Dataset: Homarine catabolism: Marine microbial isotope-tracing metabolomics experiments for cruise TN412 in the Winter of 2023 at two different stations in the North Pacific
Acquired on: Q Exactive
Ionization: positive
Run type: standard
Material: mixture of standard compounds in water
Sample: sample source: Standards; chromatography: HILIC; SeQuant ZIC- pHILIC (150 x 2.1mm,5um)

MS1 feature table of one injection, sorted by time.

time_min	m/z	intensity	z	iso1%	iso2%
8.53	228.232	4.5e4	-	-	-
8.53	140.107	3.7e4	-	-	-
8.53	112.421	3.3e4	-	-	-
8.53	120.066	2.9e4	-	-	-
8.53	396.037	2.5e4	-	-	-
8.53	129.077	2.3e4	-	-	-
8.54	357.114	1.1e5	-	-	-
8.54	527.189	8.3e4	-	-	-
8.54	356.080	4.9e4	-	-	-
8.54	398.141	4.8e4	-	-	-
8.56	503.085	3.6e4	-	-	-
8.56	226.180	3.1e4	-	-	-
8.57	296.123	9.5e4	-	-	-
8.57	105.045	3.7e4	-	-	-
8.57	148.039	3.0e4	-	-	-
8.57	151.097	2.2e4	-	-	-
8.57	142.054	2.1e4	-	-	-
8.57	141.113	2.1e4	-	-	-
8.59	128.954	3.4e4	-	-	-
8.59	114.128	2.9e4	-	-	-
8.61	264.091	3.5e4	-	-	-
8.61	160.023	3.4e4	-	-	-
8.61	244.118	3.3e4	-	-	-
8.61	118.050	3.0e4	-	-	-
8.61	236.113	2.5e4	-	-	-
8.61	310.310	2.4e4	-	-	-
8.62	73.077	9.1e4	-	-	-
8.62	60.064	8.2e4	-	-	-
8.62	101.071	6.9e4	-	-	-
8.62	97.077	3.5e4	-	-	-
8.64	241.004	5.6e4	-	-	-
8.64	338.082	4.0e4	-	-	-
8.65	60.058	2.4e4	-	-	-
8.67	160.097	2.5e4	-	-	-
8.68	355.136	6.9e4	-	-	-
8.68	537.204	4.9e4	-	-	-
8.68	106.065	2.2e4	-	-	-
8.72	227.187	2.6e4	-	-	-
8.72	221.023	2.4e4	-	-	-
8.72	172.110	2.1e4	-	-	-
8.73	477.164	5.2e4	-	-	-
8.73	225.072	3.5e4	-	-	-
8.73	315.301	2.3e4	-	-	-
8.75	165.071	5.4e4	-	-	-
8.75	152.047	4.0e4	-	-	-
8.75	215.088	3.3e4	-	-	-
8.75	69.045	2.8e4	-	-	-
8.76	302.146	7.7e4	-	-	-
8.76	83.015	7.2e4	-	-	-
8.76	110.060	3.8e4	-	-	-
8.76	198.124	3.0e4	-	-	-
8.76	187.144	2.8e4	-	-	-
8.78	187.079	1.1e5	-	-	-
8.78	233.112	4.7e4	-	-	-
8.78	234.185	4.3e4	-	-	-
8.78	97.029	3.7e4	-	-	-
8.78	239.079	2.9e4	-	-	-
8.78	109.102	2.8e4	-	-	-
8.78	118.063	2.6e4	-	-	-
8.78	304.248	2.5e4	-	-	-
8.78	141.113	2.5e4	-	-	-
8.78	168.044	2.2e4	-	-	-
8.78	173.081	2.0e4	-	-	-
8.79	155.982	4.0e4	-	-	-
8.79	94.547	3.4e4	-	-	-
8.79	288.056	3.4e4	-	-	-
8.79	82.066	3.4e4	-	-	-
8.79	154.086	3.1e4	-	-	-
8.79	340.348	2.8e4	-	-	-
8.79	123.999	2.1e4	-	-	-
8.81	348.115	1.1e5	-	-	-
8.81	539.131	5.6e4	-	-	-
8.81	260.053	5.5e4	-	-	-
8.81	465.168	5.5e4	-	-	-
8.81	456.184	4.5e4	-	-	-
8.81	347.081	3.8e4	-	-	-
8.81	306.055	3.4e4	-	-	-
8.81	158.081	3.3e4	-	-	-
8.81	152.128	2.9e4	-	-	-
8.81	226.053	2.7e4	-	-	-
8.82	285.106	3.6e4	-	-	-
8.82	329.280	3.1e4	-	-	-
8.84	213.094	8.7e4	-	-	-
8.84	245.090	8.7e4	-	-	-
8.84	98.061	8.4e4	-	-	-
8.84	184.046	6.6e4	-	-	-
8.84	84.045	6.3e4	-	-	-
8.84	109.029	3.7e4	-	-	-
8.84	112.025	2.3e4	-	-	-
8.85	307.089	8.7e4	-	-	-
8.85	127.039	4.1e4	-	-	-
8.85	151.097	2.3e4	-	-	-
8.85	215.164	2.1e4	-	-	-
8.87	494.074	1.1e5	-	-	-
8.87	189.087	9.0e4	-	-	-
8.87	245.083	5.5e4	-	-	-
8.87	130.050	5.2e4	-	-	-
8.87	115.095	4.1e4	-	-	-
8.87	111.805	3.5e4	-	-	-
8.87	453.059	3.1e4	-	-	-
8.87	206.078	2.8e4	-	-	-
8.87	165.051	2.8e4	-	-	-
8.87	283.150	2.0e4	-	-	-
8.89	157.097	4.3e4	-	-	-
8.89	153.091	3.1e4	-	-	-
8.89	172.110	2.5e4	-	-	-
8.89	162.076	2.3e4	-	-	-
8.90	325.161	5.2e4	-	-	-
8.90	304.248	3.4e4	-	-	-
8.90	145.069	3.0e4	-	-	-
8.90	153.139	2.8e4	-	-	-
8.90	97.077	2.3e4	-	-	-
8.92	112.421	3.2e4	-	-	-
8.95	102.128	1.0e5	-	-	-
8.95	105.070	8.8e4	-	-	-
8.95	112.087	4.8e4	-	-	-
8.96	110.035	6.3e4	-	-	-
8.96	417.124	5.2e4	-	-	-
8.96	62.982	2.3e4	-	-	-
8.99	127.073	9.4e4	-	-	-
8.99	175.036	3.0e4	-	-	-
8.99	108.081	2.7e4	-	-	-
8.99	226.053	2.7e4	-	-	-
9.01	170.129	2.4e4	-	-	-
9.02	395.129	6.3e4	-	-	-
9.02	215.065	3.7e4	-	-	-
9.02	166.098	3.6e4	-	-	-
9.02	255.045	2.9e4	-	-	-
9.02	112.175	2.8e4	-	-	-
9.04	213.109	5.7e4	-	-	-
9.04	126.092	4.0e4	-	-	-
9.04	290.269	3.8e4	-	-	-
9.04	236.113	2.9e4	-	-	-
9.04	244.067	2.1e4	-	-	-
9.05	110.035	9.6e4	-	-	-
9.05	303.106	9.4e4	-	-	-
9.05	153.041	8.3e4	-	-	-
9.05	116.107	5.1e4	-	-	-
9.05	130.086	3.1e4	-	-	-
9.05	195.123	2.8e4	-	-	-
9.05	97.076	2.8e4	-	-	-
9.07	95.050	8.0e4	-	-	-
9.07	94.547	5.6e4	-	-	-
9.07	89.071	4.1e4	-	-	-
9.07	114.128	2.9e4	-	-	-
9.07	208.093	2.4e4	-	-	-
9.07	266.083	2.2e4	-	-	-
9.08	179.997	3.0e4	-	-	-
9.08	106.066	2.2e4	-	-	-
9.10	140.004	7.0e4	-	-	-
9.10	223.987	2.9e4	-	-	-
9.10	143.030	2.6e4	-	-	-
9.10	156.991	2.5e4	-	-	-
9.10	206.027	2.2e4	-	-	-
9.11	313.144	3.6e4	-	-	-
9.11	215.164	3.3e4	-	-	-
9.11	396.037	3.2e4	-	-	-
9.11	101.060	2.0e4	-	-	-
9.13	274.057	1.0e5	-	-	-
9.13	383.400	5.3e4	-	-	-
9.13	235.081	4.2e4	-	-	-
9.13	164.136	3.2e4	-	-	-
9.13	238.988	2.9e4	-	-	-
9.13	165.051	2.0e4	-	-	-
9.13	93.045	2.0e4	-	-	-
9.14	160.023	2.4e4	-	-	-
9.14	114.055	2.3e4	-	-	-
9.16	128.954	3.7e4	-	-	-
9.16	60.058	2.8e4	-	-	-
9.16	98.985	2.8e4	-	-	-
9.16	97.029	2.7e4	-	-	-
9.16	266.007	2.7e4	-	-	-
9.16	141.005	2.2e4	-	-	-
9.18	257.267	3.4e4	-	-	-
9.18	226.053	2.9e4	-	-	-
9.18	132.102	2.8e4	-	-	-
9.18	97.065	2.7e4	-	-	-
9.18	160.097	2.6e4	-	-	-
9.18	148.039	2.5e4	-	-	-
9.18	67.042	2.4e4	-	-	-
9.18	355.368	2.1e4	-	-	-
9.19	127.073	8.6e4	-	-	-
9.19	105.070	8.3e4	-	-	-
9.19	97.089	4.0e4	-	-	-
9.19	239.985	3.5e4	-	-	-
9.19	101.071	3.1e4	-	-	-
9.21	87.056	3.2e4	-	-	-
9.21	227.018	2.8e4	-	-	-
9.22	120.972	4.2e4	-	-	-
9.22	259.008	3.7e4	-	-	-
9.22	136.062	3.4e4	-	-	-
9.22	123.007	2.7e4	-	-	-
9.25	230.248	3.3e4	-	-	-
9.27	212.139	4.9e4	-	-	-
9.27	64.017	2.3e4	-	-	-
9.27	236.113	2.3e4	-	-	-
9.28	336.326	4.7e4	-	-	-
9.28	111.117	3.5e4	-	-	-
9.30	215.082	3.5e4	-	-	-
9.31	343.296	3.3e4	-	-	-
